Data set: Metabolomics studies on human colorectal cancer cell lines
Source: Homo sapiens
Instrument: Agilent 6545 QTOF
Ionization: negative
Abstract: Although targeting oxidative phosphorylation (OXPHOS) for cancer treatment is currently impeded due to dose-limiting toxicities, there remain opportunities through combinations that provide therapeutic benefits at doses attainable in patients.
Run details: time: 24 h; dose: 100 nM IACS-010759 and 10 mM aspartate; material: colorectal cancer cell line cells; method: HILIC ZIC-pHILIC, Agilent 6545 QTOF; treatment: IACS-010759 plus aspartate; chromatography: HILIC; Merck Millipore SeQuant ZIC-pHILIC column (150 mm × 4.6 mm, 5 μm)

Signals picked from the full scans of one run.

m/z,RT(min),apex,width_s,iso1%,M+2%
150.041,12.87,3.2e3,17,-,-
331.000,12.87,2.3e3,15,-,-
322.008,12.88,7.7e3,24,-,-
319.098,12.88,2.5e3,18,-,-
374.113,12.88,2.0e3,18,-,-
220.936,12.88,2.0e3,83,-,-
120.053,12.89,4.3e3,9,-,-
189.080,12.89,3.9e3,14,-,-
127.026,12.89,3.6e3,24,-,-
188.035,12.90,6.9e3,110,-,-
235.953,12.90,5.1e3,55,-,-
174.956,12.90,3.0e3,17,-,-
562.901,12.91,2.9e3,4,-,-
122.982,12.91,2.5e3,15,-,-
319.076,12.92,4.4e3,18,-,-
418.098,12.92,3.3e3,5,-,-
232.943,12.92,2.9e3,17,-,-
323.009,12.92,2.4e3,11,-,-
158.054,12.94,3.2e3,37,-,-
233.020,12.95,5.5e3,49,-,-
322.029,12.95,4.2e3,22,26,-
225.064,12.95,3.7e3,28,-,-
173.076,12.95,2.4e3,6,-,-
95.992,12.96,2.5e3,68,-,-
544.992,12.96,2.5e3,12,-,-
155.045,12.96,2.4e3,22,-,-
233.039,12.97,3.2e3,37,-,-
128.080,12.98,2.3e3,20,-,-
113.074,12.99,4.7e3,35,-,-
250.977,12.99,1.9e3,7,-,-
172.086,13.00,8.7e3,20,-,-
352.097,13.00,6.7e3,7,23,-
326.034,13.03,2.9e3,5,-,-
225.083,13.03,1.9e3,28,-,-
204.103,13.04,2.3e3,16,-,-
293.114,13.04,2.1e3,29,-,-
96.990,13.04,2.0e3,11,-,-
247.457,13.06,2.3e3,7,-,-
330.981,13.07,5.4e3,192,-,-
377.047,13.09,2.1e3,28,-,-
187.097,13.11,3.6e3,21,-,-
189.085,13.11,2.0e3,9,-,-
326.030,13.13,3.2e3,31,-,-
784.146,13.14,2.7e3,22,-,-
113.036,13.15,6.7e3,22,-,-
560.898,13.15,6.4e3,6,-,-
122.982,13.15,2.4e3,9,-,-
164.035,13.15,2.1e3,53,-,-
231.004,13.16,4.0e3,76,-,-
416.110,13.18,2.6e3,6,-,-
289.092,13.18,2.1e3,20,-,-
344.040,13.18,1.9e3,72,-,-
120.053,13.20,4.7e3,11,-,-
231.087,13.20,3.5e3,23,-,-
366.020,13.20,2.0e3,21,-,-
365.997,13.22,2.8e3,28,-,-
108.020,13.23,1.9e3,47,-,-
151.041,13.24,8.2e3,25,-,-
100.946,13.24,2.0e3,11,-,-
313.951,13.25,3.3e3,22,-,-
281.003,13.27,3.1e3,37,-,-
219.098,13.30,1.9e3,29,-,-
311.188,13.35,2.5e3,57,-,-
81.046,13.36,2.5e3,47,-,-
154.053,13.39,2.0e3,8,-,-
562.898,13.40,3.1e3,12,-,-
325.205,13.40,2.5e3,49,39,-
418.098,13.40,2.5e3,7,-,-
189.035,13.40,2.4e3,7,-,-
258.940,13.41,2.8e3,53,-,-
526.039,13.41,2.1e3,34,-,-
166.070,13.43,4.1e3,193,-,-
138.001,13.43,3.3e3,133,-,-
344.999,13.45,3.0e3,32,-,-
250.977,13.45,2.0e3,45,-,-
179.035,13.47,7.9e3,26,-,-
135.045,13.47,3.1e3,26,-,-
120.053,13.48,4.1e3,6,-,-
132.938,13.49,2.7e3,210,-,-
320.895,13.50,2.0e3,76,-,-
98.955,13.50,2.0e3,20,-,-
179.051,13.51,4.4e3,26,-,-
99.045,13.51,3.6e3,38,-,-
325.203,13.51,2.5e3,7,-,-
434.096,13.51,2.0e3,66,-,-
416.110,13.52,2.5e3,18,-,-
171.012,13.53,3.2e3,169,-,-
444.995,13.53,3.0e3,8,-,-
526.039,13.54,2.6e3,26,-,-
411.088,13.56,2.3e3,90,-,-
143.035,13.57,6.3e3,30,-,-
180.036,13.57,2.1e3,22,-,-
353.100,13.57,1.9e3,11,-,-
418.098,13.58,2.7e3,10,-,-
494.993,13.58,2.4e3,9,-,-
188.092,13.58,1.9e3,71,-,-
188.956,13.59,2.3e3,86,-,-
380.999,13.59,2.0e3,33,-,-
92.026,13.59,1.9e3,78,-,-
560.898,13.61,7.0e3,24,-,-
